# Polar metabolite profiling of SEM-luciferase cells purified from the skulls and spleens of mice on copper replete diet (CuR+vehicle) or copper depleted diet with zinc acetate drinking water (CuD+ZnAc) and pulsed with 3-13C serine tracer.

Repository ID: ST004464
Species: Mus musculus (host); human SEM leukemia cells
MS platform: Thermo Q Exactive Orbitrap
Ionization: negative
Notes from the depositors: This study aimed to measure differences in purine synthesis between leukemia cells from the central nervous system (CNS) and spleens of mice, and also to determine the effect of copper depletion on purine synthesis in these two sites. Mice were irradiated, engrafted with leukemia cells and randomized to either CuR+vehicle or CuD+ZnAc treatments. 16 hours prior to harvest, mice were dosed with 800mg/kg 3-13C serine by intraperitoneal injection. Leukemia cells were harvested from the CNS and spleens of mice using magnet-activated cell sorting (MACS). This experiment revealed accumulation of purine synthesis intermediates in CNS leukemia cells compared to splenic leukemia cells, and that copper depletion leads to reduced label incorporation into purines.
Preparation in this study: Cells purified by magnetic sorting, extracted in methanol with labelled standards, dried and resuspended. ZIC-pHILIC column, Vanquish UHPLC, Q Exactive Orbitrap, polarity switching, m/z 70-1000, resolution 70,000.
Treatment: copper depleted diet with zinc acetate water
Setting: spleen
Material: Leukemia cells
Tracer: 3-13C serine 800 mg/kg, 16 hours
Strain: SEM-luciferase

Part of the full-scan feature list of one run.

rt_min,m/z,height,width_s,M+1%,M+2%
9.24,151.003,2.4e5,7,-,-
9.26,173.497,1.5e6,13,-,-
9.26,186.953,5.0e5,21,-,-
9.26,311.063,4.8e5,23,-,-
9.26,161.046,4.0e5,18,-,-
9.26,283.008,2.3e5,7,-,-
9.28,172.998,6.8e5,12,-,-
9.28,130.015,4.6e5,28,-,-
9.28,227.202,4.2e5,16,-,-
9.28,198.005,3.7e5,25,-,-
9.28,327.181,2.5e5,7,-,-
9.30,347.004,2.8e6,13,-,-
9.30,265.057,2.4e6,14,-,-
9.30,275.041,1.2e6,29,-,-
9.30,147.024,1.0e6,9,-,-
9.30,348.999,8.2e5,12,-,-
9.30,418.045,5.7e5,22,-,-
9.30,219.035,5.1e5,29,-,-
9.30,460.901,5.0e5,24,-,-
9.30,323.029,4.7e5,5,-,-
9.30,539.070,4.1e5,13,-,-
9.30,164.981,3.8e5,16,-,-
9.30,175.044,2.9e5,13,-,-
9.32,197.979,7.3e5,21,-,-
9.32,335.044,4.1e5,21,-,-
9.32,183.013,3.5e5,20,-,-
9.32,589.028,3.4e5,12,-,-
9.32,408.061,2.7e5,13,-,-
9.33,363.039,1.3e6,33,-,-
9.33,164.057,9.3e5,35,-,-
9.33,207.051,8.2e5,14,-,-
9.33,216.020,3.4e5,13,-,-
9.35,131.024,2.0e6,23,-,-
9.35,393.038,1.5e6,23,-,-
9.35,100.041,8.6e5,14,-,-
9.35,301.019,7.3e5,22,-,-
9.35,191.032,7.2e5,21,-,-
9.35,317.050,5.8e5,23,-,-
9.35,619.040,4.5e5,14,-,-
9.35,319.049,4.0e5,17,-,-
9.35,293.013,3.4e5,32,-,-
9.35,587.997,3.1e5,12,-,-
9.35,567.066,3.0e5,13,-,-
9.35,102.056,2.0e5,18,-,-
9.37,343.029,3.1e6,22,18,-
9.37,281.029,2.0e6,22,-,-
9.37,88.012,2.0e6,22,-,-
9.37,426.023,1.9e6,16,-,-
9.37,191.029,1.7e6,25,-,-
9.37,147.024,1.3e6,8,-,-
9.37,129.024,1.1e6,17,-,-
9.37,147.035,1.1e6,22,-,-
9.37,191.027,1.1e6,25,-,-
9.37,86.001,7.9e5,25,-,-
9.37,200.021,5.6e5,53,-,-
9.37,412.052,5.5e5,12,-,-
9.37,517.212,5.4e5,9,-,-
9.37,410.961,4.7e5,24,-,-
9.37,436.055,4.6e5,28,-,-
9.37,233.007,4.3e5,21,-,-
9.37,191.091,4.1e5,21,-,-
9.37,84.009,3.8e5,47,-,-
9.37,190.948,3.7e5,20,-,-
9.37,154.994,3.6e5,13,-,-
9.37,129.058,3.2e5,32,-,-
9.37,379.033,3.0e5,24,-,-
9.37,298.157,2.6e5,37,-,-
9.39,441.051,2.6e6,21,16,-
9.39,130.999,2.3e6,22,-,-
9.39,439.014,4.5e5,27,-,-
9.39,283.008,4.2e5,14,-,-
9.39,229.036,4.0e5,16,-,-
9.39,214.985,3.2e5,24,-,-
9.39,355.053,3.2e5,9,-,-
9.39,189.005,3.1e5,17,-,-
9.41,119.035,2.8e6,25,-,-
9.41,361.040,1.9e6,22,37,-
9.41,443.015,1.5e6,20,21,-
9.41,586.994,1.4e6,30,-,-
9.41,403.063,1.1e6,18,-,-
9.41,251.018,1.1e6,23,-,-
9.41,429.059,9.9e5,25,-,-
9.41,208.047,7.2e5,21,-,-
9.41,637.050,3.7e5,18,-,-
9.41,304.990,2.8e5,12,-,-
9.41,181.992,2.4e5,7,-,-
9.43,606.076,2.2e6,14,17,-
9.43,190.036,1.8e6,50,-,-
9.43,73.030,1.6e6,23,-,-
9.43,166.044,1.4e6,23,-,-
9.43,135.945,1.3e6,48,-,-
9.43,599.021,9.7e5,15,-,-
9.43,299.039,9.6e5,25,-,-
9.43,302.534,6.5e5,15,-,-
9.43,421.004,6.2e5,17,-,-
9.43,185.004,3.5e5,21,-,-
9.43,96.993,3.5e5,21,-,-
9.43,346.057,3.4e5,27,-,-
9.43,343.018,3.2e5,15,-,-
9.43,168.955,3.0e5,34,-,-
9.45,425.004,2.9e6,22,21,-
9.45,191.013,1.6e6,17,-,-
9.45,147.024,1.5e6,16,-,-
9.45,147.036,1.5e6,24,-,-
9.45,502.981,1.3e6,20,-,-
9.45,193.036,1.1e6,45,-,-
9.45,183.007,9.4e5,25,-,-
9.45,387.068,5.1e5,15,-,-
9.45,343.078,3.7e5,17,-,-
9.45,655.061,2.7e5,8,-,-
9.45,359.004,2.4e5,6,-,-
9.47,601.072,1.1e6,12,25,-
9.47,365.054,1.1e6,15,-,-
9.47,217.017,1.1e6,33,-,-
9.47,583.061,9.4e5,14,-,-
9.47,382.064,8.4e5,7,-,-
9.47,263.018,7.8e5,20,-,-
9.47,338.074,5.8e5,15,-,-
9.47,617.033,5.7e5,17,-,-
9.47,204.999,4.8e5,16,-,-
9.47,187.098,4.2e5,21,-,-
9.47,199.171,4.1e5,24,-,-
9.47,190.950,3.9e5,8,-,-
9.47,503.196,3.5e5,13,-,-
9.47,363.069,2.8e5,8,-,-
9.47,600.074,2.8e5,7,-,-
9.47,291.008,2.7e5,12,-,-
9.47,265.148,2.6e5,15,-,-
9.49,381.049,8.3e5,36,-,-
9.49,320.063,8.1e5,10,-,-
9.49,284.268,5.3e5,5,-,-
9.49,170.010,4.9e5,44,-,-
9.49,517.212,4.4e5,10,-,-
9.49,294.994,4.3e5,37,-,-
9.49,226.182,3.7e5,56,-,-
9.49,461.025,3.6e5,14,-,-
9.49,147.020,3.5e5,14,-,-
9.49,559.098,3.3e5,16,-,-
9.51,396.972,5.2e5,14,-,-
9.51,520.992,5.0e5,24,-,-
9.51,167.045,4.6e5,20,-,-
9.53,146.018,1.0e6,58,-,-
9.53,487.021,5.5e5,24,-,-
9.53,86.025,4.0e5,39,-,-
9.53,346.025,3.9e5,24,-,-
9.53,306.969,3.6e5,15,-,-
9.53,173.027,3.2e5,19,-,-
9.53,311.063,2.5e5,5,-,-
9.53,469.085,2.5e5,10,-,-
9.55,112.988,2.5e6,42,-,-
9.55,110.025,1.7e6,184,-,-
9.55,249.026,6.3e5,17,-,-
9.55,422.076,6.2e5,16,-,-
9.55,172.025,4.9e5,46,-,-
9.55,392.052,4.7e5,6,-,-
9.55,191.092,4.0e5,13,-,-
9.55,541.086,3.6e5,15,-,-
9.55,164.981,3.4e5,14,-,-
9.55,241.218,2.9e5,12,-,-
9.55,283.068,2.8e5,10,-,-
9.57,129.025,9.7e5,20,-,-
9.57,167.989,4.5e5,24,-,-
9.57,231.052,4.0e5,20,-,-
9.57,479.086,3.9e5,22,-,-
9.57,587.996,2.9e5,9,-,-
9.57,135.045,2.1e5,7,-,-
9.58,153.020,3.4e5,30,-,-
9.58,115.077,3.3e5,21,-,-
9.58,183.030,3.0e5,38,-,-
9.58,91.717,2.9e5,29,-,-
9.58,427.967,2.7e5,17,-,-
9.58,161.036,2.6e5,25,-,-
9.60,201.004,1.8e6,28,-,-
9.60,351.094,4.7e5,50,-,-
9.60,101.036,3.2e5,9,-,-
9.60,246.043,3.0e5,13,-,-
9.62,424.043,2.5e6,32,-,-
9.62,100.041,1.5e6,41,-,-
9.62,539.068,4.8e5,15,-,-
9.62,98.025,4.6e5,71,-,-
9.62,251.041,4.2e5,17,-,-
9.62,197.912,2.7e5,14,-,-
9.62,163.077,2.3e5,7,-,-
9.64,417.054,7.8e5,14,-,-
9.64,109.041,3.9e5,12,-,-
9.64,189.041,3.3e5,34,-,-
9.64,327.182,2.7e5,12,-,-
9.64,335.043,2.6e5,9,-,-
9.64,154.050,2.1e5,17,-,-
9.64,124.988,1.8e5,13,-,-
9.64,175.011,1.7e5,9,-,-
9.64,183.971,1.6e5,8,-,-
9.66,347.041,2.2e6,15,21,-
9.66,116.036,5.3e5,35,-,-
9.66,365.010,3.3e5,19,-,-
9.66,189.022,2.9e5,16,-,-
9.66,94.030,2.2e5,23,-,-
9.66,124.041,2.0e5,30,-,-
9.66,91.717,1.5e5,8,-,-
9.66,114.056,1.4e5,10,-,-
